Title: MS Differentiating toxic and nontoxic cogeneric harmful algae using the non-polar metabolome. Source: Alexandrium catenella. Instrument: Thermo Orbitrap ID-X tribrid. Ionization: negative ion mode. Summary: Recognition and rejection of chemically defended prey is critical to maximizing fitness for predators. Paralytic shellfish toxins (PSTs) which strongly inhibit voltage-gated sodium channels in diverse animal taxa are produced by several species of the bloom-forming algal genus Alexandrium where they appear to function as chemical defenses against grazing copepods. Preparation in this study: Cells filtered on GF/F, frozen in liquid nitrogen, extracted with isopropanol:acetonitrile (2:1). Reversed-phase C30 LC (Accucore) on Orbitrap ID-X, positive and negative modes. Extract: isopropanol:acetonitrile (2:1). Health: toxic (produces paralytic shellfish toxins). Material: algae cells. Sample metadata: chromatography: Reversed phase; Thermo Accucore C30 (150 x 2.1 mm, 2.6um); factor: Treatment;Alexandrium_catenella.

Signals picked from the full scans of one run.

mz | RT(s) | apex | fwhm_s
849.585 | 222 | 6.3e5 | 6
703.458 | 222 | 5.9e5 | 4
819.574 | 223 | 1.7e6 | 4
747.465 | 223 | 1.0e6 | 4
158.975 | 223 | 9.7e5 | 7
817.436 | 223 | 5.9e5 | 4
1171.664 | 223 | 2.0e6 | 5
805.559 | 224 | 7.7e5 | 5
791.499 | 225 | 1.8e6 | 6
793.511 | 225 | 1.3e6 | 3
744.491 | 225 | 1.8e6 | 3
816.519 | 225 | 7.0e5 | 4
819.527 | 226 | 3.6e6 | 4
687.472 | 226 | 2.6e6 | 3
967.508 | 226 | 1.3e6 | 4
751.421 | 226 | 8.9e5 | 3
811.479 | 226 | 6.5e5 | 3
651.495 | 226 | 2.0e7 | 4
680.511 | 226 | 1.2e6 | 3
765.488 | 226 | 1.1e6 | 3
959.595 | 227 | 1.2e7 | 3
630.474 | 227 | 6.0e5 | 3
609.521 | 227 | 5.8e5 | 5
807.575 | 228 | 9.7e5 | 7
844.595 | 231 | 1.6e8 | 7
1644.193 | 231 | 8.4e6 | 5
834.567 | 231 | 9.5e5 | 7
879.595 | 231 | 6.3e5 | 11
719.495 | 231 | 6.1e5 | 6
846.529 | 232 | 9.3e5 | 4
745.503 | 232 | 4.5e6 | 3
719.487 | 232 | 2.0e6 | 5
744.563 | 233 | 2.1e6 | 5
912.582 | 233 | 8.0e5 | 9
870.610 | 234 | 2.0e6 | 4
972.627 | 235 | 1.7e6 | 4
772.558 | 235 | 8.4e5 | 4
585.328 | 235 | 7.9e5 | 5
743.487 | 236 | 1.5e7 | 4
550.449 | 236 | 1.9e6 | 4
762.529 | 237 | 2.0e6 | 5
697.501 | 237 | 1.8e6 | 5
771.527 | 237 | 7.7e5 | 4
815.532 | 238 | 2.7e7 | 4
1009.611 | 238 | 4.1e6 | 4
883.519 | 238 | 6.7e5 | 5
967.508 | 239 | 1.8e6 | 4
876.576 | 239 | 1.2e6 | 4
850.560 | 239 | 9.9e5 | 4
796.558 | 239 | 2.5e6 | 4
715.500 | 239 | 7.5e5 | 5
469.438 | 240 | 2.0e7 | 5
821.542 | 240 | 6.1e6 | 4
893.877 | 240 | 3.5e6 | 4
583.414 | 240 | 1.4e6 | 6
501.396 | 240 | 1.1e6 | 4
841.547 | 241 | 2.1e6 | 4
985.519 | 241 | 1.9e6 | 4
158.975 | 241 | 1.7e6 | 7
459.409 | 241 | 1.6e6 | 4
909.580 | 241 | 8.4e5 | 4
623.536 | 241 | 8.4e5 | 6
846.610 | 242 | 2.0e6 | 4
537.426 | 242 | 5.8e5 | 4
771.527 | 242 | 1.3e6 | 4
850.536 | 242 | 7.9e5 | 5
821.590 | 243 | 4.9e6 | 4
798.574 | 243 | 1.5e6 | 4
807.574 | 243 | 3.2e6 | 5
935.595 | 243 | 6.7e5 | 4
741.516 | 244 | 1.5e6 | 5
876.551 | 244 | 1.3e6 | 6
793.514 | 246 | 5.5e7 | 5
861.502 | 246 | 9.5e5 | 5
955.508 | 246 | 7.4e5 | 4
767.532 | 246 | 7.1e5 | 5
632.489 | 247 | 1.2e7 | 4
653.511 | 247 | 2.2e6 | 4
902.567 | 247 | 1.9e6 | 5
197.808 | 247 | 1.3e6 | 4
586.484 | 247 | 1.3e6 | 3
195.811 | 247 | 1.2e6 | 4
622.460 | 247 | 1.2e6 | 4
199.805 | 247 | 7.2e5 | 4
971.503 | 247 | 6.7e5 | 3
564.463 | 248 | 5.0e6 | 6
824.553 | 248 | 4.5e6 | 3
821.542 | 248 | 2.7e6 | 4
1034.525 | 248 | 1.7e6 | 3
889.549 | 249 | 8.7e5 | 4
819.530 | 249 | 4.0e6 | 6
822.537 | 250 | 2.1e7 | 4
845.545 | 250 | 1.8e6 | 5
701.488 | 251 | 1.6e6 | 6
788.524 | 251 | 1.7e6 | 4
711.516 | 252 | 5.4e6 | 7
825.494 | 252 | 1.6e6 | 5
932.647 | 252 | 9.0e5 | 4
779.504 | 252 | 3.3e6 | 4
870.610 | 252 | 1.2e6 | 4
847.558 | 252 | 1.2e6 | 4
469.438 | 252 | 1.1e6 | 4
802.605 | 253 | 2.7e6 | 4
838.569 | 253 | 7.2e5 | 4
810.574 | 253 | 1.0e7 | 4
878.561 | 253 | 8.6e5 | 5
745.503 | 254 | 3.2e6 | 5
797.542 | 257 | 1.2e7 | 4
865.530 | 257 | 1.2e6 | 5
600.499 | 257 | 6.7e5 | 2
552.465 | 258 | 2.4e6 | 5
1287.733 | 258 | 1.3e6 | 6
646.505 | 258 | 7.4e6 | 6
854.564 | 258 | 3.5e6 | 4
688.492 | 258 | 9.7e5 | 5
714.493 | 259 | 3.5e6 | 6
760.483 | 259 | 2.1e6 | 6
636.476 | 259 | 1.3e6 | 6
600.499 | 259 | 7.6e5 | 4
997.647 | 259 | 6.9e5 | 5
823.558 | 260 | 5.8e5 | 5
890.567 | 261 | 7.2e5 | 4
679.490 | 262 | 7.6e5 | 6
871.482 | 262 | 6.2e5 | 4
801.512 | 263 | 1.7e6 | 4
781.547 | 263 | 1.4e6 | 4
578.479 | 263 | 1.2e6 | 4
757.505 | 263 | 8.0e5 | 4
553.494 | 264 | 6.7e5 | 4
702.492 | 264 | 5.4e6 | 4
721.503 | 264 | 6.5e5 | 4
651.465 | 265 | 2.0e6 | 4
634.505 | 266 | 4.8e7 | 4
748.482 | 266 | 5.3e6 | 5
588.499 | 266 | 4.9e6 | 4
1224.013 | 266 | 9.7e5 | 3
847.558 | 266 | 3.0e6 | 7
847.444 | 268 | 1.4e6 | 3
747.518 | 269 | 1.2e7 | 7
1363.042 | 269 | 3.0e6 | 3
873.459 | 269 | 2.6e6 | 3
1337.026 | 269 | 1.6e6 | 5
798.538 | 269 | 8.4e5 | 4
841.522 | 269 | 8.3e5 | 4
902.567 | 269 | 6.2e5 | 4
773.534 | 269 | 3.0e7 | 4
624.476 | 269 | 2.6e7 | 4
1125.680 | 269 | 8.7e5 | 5
769.547 | 269 | 6.6e5 | 5
651.495 | 270 | 3.0e6 | 4
602.455 | 270 | 5.9e5 | 3
819.530 | 270 | 5.8e5 | 3
873.574 | 271 | 2.6e6 | 4
158.975 | 271 | 1.7e6 | 4
647.444 | 271 | 6.2e5 | 3
872.626 | 273 | 1.3e7 | 5
657.473 | 273 | 7.0e5 | 5
940.614 | 273 | 6.7e5 | 6
566.478 | 273 | 9.2e6 | 4
772.595 | 273 | 3.1e6 | 5
747.526 | 273 | 1.8e6 | 4
1099.273 | 273 | 6.1e5 | 4
701.480 | 274 | 1.8e6 | 5
713.532 | 274 | 1.4e6 | 4
693.506 | 275 | 2.2e6 | 6
841.530 | 275 | 1.7e6 | 5
773.542 | 276 | 3.0e7 | 4
800.589 | 276 | 1.6e6 | 5
763.514 | 277 | 1.3e6 | 4
622.505 | 277 | 1.1e6 | 4
1110.645 | 278 | 6.3e6 | 4
799.558 | 279 | 2.1e6 | 5
824.553 | 279 | 1.7e6 | 4
833.579 | 279 | 9.5e5 | 4
743.532 | 282 | 1.5e6 | 5
1242.016 | 282 | 7.2e5 | 4
648.521 | 283 | 1.1e8 | 4
716.508 | 283 | 1.1e7 | 7
602.515 | 283 | 1.0e7 | 4
762.498 | 283 | 9.1e6 | 6
1252.044 | 283 | 5.6e6 | 3
1052.639 | 283 | 2.3e6 | 6
665.511 | 283 | 1.9e6 | 7
641.493 | 283 | 1.0e6 | 7
1214.025 | 283 | 8.4e5 | 4
638.492 | 283 | 8.0e6 | 7
601.449 | 284 | 1.6e6 | 5
674.517 | 284 | 8.9e5 | 6
761.534 | 285 | 6.6e5 | 5
769.547 | 286 | 1.6e6 | 6
497.470 | 287 | 2.3e7 | 4
949.940 | 287 | 5.0e6 | 3
611.446 | 287 | 1.8e6 | 4
799.558 | 287 | 1.1e6 | 5
795.563 | 287 | 8.0e5 | 6
1007.612 | 287 | 7.3e5 | 6
1010.694 | 287 | 2.3e6 | 4
487.441 | 287 | 1.2e6 | 4
565.456 | 287 | 1.1e6 | 4
787.550 | 288 | 1.5e6 | 6
963.626 | 288 | 5.8e5 | 4
636.521 | 290 | 6.7e5 | 5
523.485 | 290 | 2.9e6 | 6
835.594 | 293 | 6.5e5 | 6
158.975 | 297 | 4.6e6 | 6
624.521 | 297 | 9.4e5 | 4
810.276 | 297 | 8.9e5 | 4
991.631 | 297 | 6.4e5 | 8
813.573 | 298 | 6.8e6 | 4
653.480 | 298 | 6.6e5 | 3
881.561 | 298 | 6.5e5 | 4
999.534 | 301 | 8.0e5 | 7
523.486 | 301 | 7.0e5 | 7
783.563 | 304 | 3.4e6 | 4
799.558 | 304 | 7.5e5 | 6
809.579 | 306 | 1.6e6 | 6
649.454 | 307 | 1.2e6 | 5
649.513 | 313 | 8.2e5 | 4
1018.661 | 314 | 1.3e6 | 6
950.673 | 315 | 3.3e7 | 5
581.526 | 315 | 9.4e6 | 4
665.500 | 315 | 1.7e6 | 4
679.496 | 315 | 3.0e6 | 4
678.500 | 315 | 6.8e5 | 4
775.550 | 316 | 2.3e6 | 6
826.569 | 317 | 1.0e6 | 5
1544.022 | 317 | 6.3e5 | 3
953.528 | 318 | 6.0e7 | 7
956.530 | 318 | 4.3e6 | 6
1862.060 | 319 | 4.1e6 | 5
943.501 | 319 | 6.1e5 | 7
1021.517 | 320 | 3.9e6 | 4
1067.507 | 320 | 1.8e6 | 4
608.526 | 322 | 1.2e6 | 4
797.499 | 323 | 6.9e5 | 4
1594.037 | 323 | 6.8e5 | 3
775.558 | 323 | 5.8e5 | 6
729.512 | 323 | 2.1e6 | 8
158.975 | 323 | 1.6e6 | 20
1878.054 | 323 | 1.2e6 | 3
1610.032 | 324 | 1.8e6 | 4
985.542 | 324 | 7.0e5 | 7
1613.038 | 324 | 6.9e5 | 4
799.483 | 324 | 6.6e5 | 4
1037.512 | 324 | 2.7e6 | 7
1894.049 | 325 | 5.3e6 | 4
827.589 | 325 | 2.4e6 | 9
959.496 | 325 | 1.4e6 | 5
1083.502 | 325 | 1.3e6 | 5
915.552 | 325 | 6.5e5 | 5
1726.101 | 325 | 6.1e5 | 4
791.545 | 326 | 1.3e6 | 6
969.523 | 326 | 8.7e7 | 6
1636.048 | 326 | 1.8e6 | 5
801.574 | 327 | 1.4e7 | 5
869.561 | 327 | 1.4e6 | 7
983.539 | 328 | 5.4e6 | 8
967.545 | 328 | 5.1e6 | 4
913.534 | 328 | 3.3e6 | 4
1291.885 | 328 | 1.2e6 | 4
711.521 | 329 | 6.4e5 | 4
951.514 | 330 | 3.4e6 | 4
755.528 | 330 | 3.3e6 | 5
754.531 | 330 | 8.7e5 | 5
697.468 | 335 | 8.2e5 | 4
691.500 | 336 | 6.1e5 | 5
629.480 | 336 | 2.3e6 | 4
628.484 | 336 | 6.1e5 | 4
953.529 | 338 | 8.6e5 | 7
952.689 | 339 | 8.2e6 | 5
1020.676 | 339 | 7.9e5 | 6
1007.006 | 339 | 6.0e5 | 5
655.496 | 340 | 8.1e6 | 4
654.500 | 340 | 1.9e6 | 4
1205.974 | 340 | 1.2e6 | 4
611.489 | 340 | 6.2e5 | 4
525.501 | 340 | 1.6e7 | 5
495.443 | 340 | 6.6e5 | 3
1006.003 | 341 | 8.9e5 | 5
551.517 | 341 | 2.0e6 | 4
515.472 | 341 | 1.0e6 | 6
1045.666 | 342 | 3.3e6 | 3
893.508 | 343 | 3.1e6 | 5
1464.043 | 343 | 1.6e6 | 3
1832.050 | 344 | 6.2e5 | 4
973.512 | 345 | 1.4e6 | 7
815.589 | 345 | 1.1e6 | 5
983.538 | 346 | 1.6e8 | 6
1922.081 | 346 | 1.2e7 | 6
1097.518 | 347 | 5.6e6 | 6
841.605 | 347 | 1.4e6 | 6
1051.527 | 347 | 7.1e6 | 8
952.689 | 352 | 1.9e6 | 6
967.509 | 352 | 7.9e5 | 6
1018.530 | 354 | 3.8e6 | 4
827.589 | 354 | 8.6e5 | 5
158.975 | 354 | 4.1e6 | 6
838.307 | 354 | 1.7e6 | 6
159.975 | 355 | 5.9e5 | 6
909.503 | 357 | 3.7e6 | 4
995.576 | 362 | 2.3e6 | 5
693.531 | 364 | 1.5e6 | 7
680.544 | 368 | 1.4e6 | 4
726.535 | 368 | 1.1e6 | 4
612.557 | 369 | 4.0e6 | 4
1079.559 | 371 | 6.3e6 | 6
609.557 | 371 | 5.0e6 | 6
1431.879 | 371 | 1.5e6 | 5
995.577 | 371 | 1.0e6 | 6
1011.570 | 371 | 1.2e8 | 5
1978.143 | 371 | 5.8e6 | 4
1125.549 | 371 | 3.5e6 | 5
1001.543 | 372 | 8.7e5 | 6
1396.766 | 372 | 8.1e5 | 5
933.683 | 374 | 7.8e5 | 6
954.705 | 375 | 1.5e6 | 6
1014.726 | 375 | 1.3e6 | 4
881.508 | 375 | 3.3e6 | 6
959.699 | 375 | 7.6e5 | 4
1047.682 | 376 | 4.7e6 | 5
928.689 | 377 | 4.9e6 | 4
987.490 | 379 | 8.4e6 | 5
1003.485 | 379 | 2.6e6 | 4
1055.477 | 379 | 1.0e6 | 5
1123.714 | 381 | 8.1e5 | 4
1079.559 | 385 | 3.6e6 | 3
1125.549 | 385 | 1.2e6 | 3
1978.143 | 385 | 2.2e6 | 4
1073.698 | 386 | 1.1e6 | 5
1316.809 | 386 | 1.5e6 | 4
725.499 | 386 | 9.6e5 | 3
833.652 | 386 | 7.5e5 | 4
859.667 | 387 | 1.3e6 | 4
1011.570 | 387 | 5.8e7 | 7
657.512 | 388 | 2.5e6 | 4
1075.713 | 388 | 1.2e6 | 3
656.515 | 388 | 7.2e5 | 3
1047.715 | 388 | 1.5e6 | 3
158.975 | 388 | 9.3e5 | 14
751.515 | 388 | 7.7e5 | 4
682.531 | 389 | 2.1e6 | 4
1262.037 | 389 | 7.1e5 | 3
553.531 | 390 | 1.4e7 | 4
683.527 | 390 | 8.9e6 | 4
1001.506 | 390 | 1.5e6 | 4
639.520 | 390 | 1.0e6 | 3
985.699 | 390 | 7.8e5 | 7
967.689 | 390 | 6.7e5 | 6
1016.741 | 391 | 5.0e6 | 4
579.547 | 391 | 3.4e6 | 3
709.543 | 392 | 2.8e6 | 4
917.631 | 392 | 2.5e6 | 3
623.573 | 392 | 6.7e5 | 3
708.547 | 392 | 6.4e5 | 4
1017.501 | 393 | 1.5e6 | 4
1395.349 | 393 | 6.1e5 | 3
1097.731 | 394 | 4.7e6 | 4
954.704 | 395 | 2.5e7 | 4
1022.692 | 396 | 1.2e6 | 4
866.339 | 397 | 7.6e5 | 3
1063.449 | 397 | 6.0e5 | 3
1175.744 | 398 | 1.5e7 | 3
158.975 | 398 | 1.1e6 | 3
999.694 | 398 | 1.1e6 | 6
953.713 | 398 | 2.4e6 | 3
927.697 | 398 | 9.3e5 | 3
897.539 | 398 | 7.1e5 | 3
1350.781 | 399 | 2.0e6 | 4
1269.826 | 399 | 1.1e6 | 3
1011.608 | 400 | 9.4e5 | 3
825.662 | 400 | 8.5e5 | 4
1075.713 | 400 | 5.0e7 | 4
1597.071 | 400 | 1.0e6 | 4
1143.701 | 400 | 9.8e5 | 3
1125.762 | 400 | 7.9e5 | 3
1232.842 | 400 | 7.7e5 | 4
1101.729 | 401 | 1.2e6 | 3
1013.731 | 403 | 8.2e5 | 9
1182.827 | 403 | 1.1e6 | 4
956.719 | 404 | 4.9e7 | 4
637.589 | 404 | 7.9e6 | 3
1270.825 | 404 | 1.8e6 | 4
1868.444 | 404 | 1.1e6 | 3
995.720 | 404 | 8.0e5 | 5
1024.708 | 405 | 1.3e6 | 5
1282.858 | 405 | 8.3e5 | 4
1387.965 | 405 | 6.2e5 | 4
1021.736 | 405 | 5.8e5 | 4
1099.747 | 405 | 7.6e5 | 4
1075.746 | 406 | 2.8e6 | 3
887.699 | 406 | 6.5e5 | 4
1359.879 | 407 | 6.5e5 | 3
1125.761 | 410 | 1.7e7 | 3
1151.778 | 410 | 3.1e6 | 3
1025.731 | 411 | 2.9e6 | 3
685.543 | 411 | 2.0e6 | 3
1051.746 | 411 | 4.2e6 | 3
581.562 | 411 | 2.5e6 | 3
1045.532 | 411 | 6.1e5 | 3
1103.745 | 412 | 5.4e6 | 3
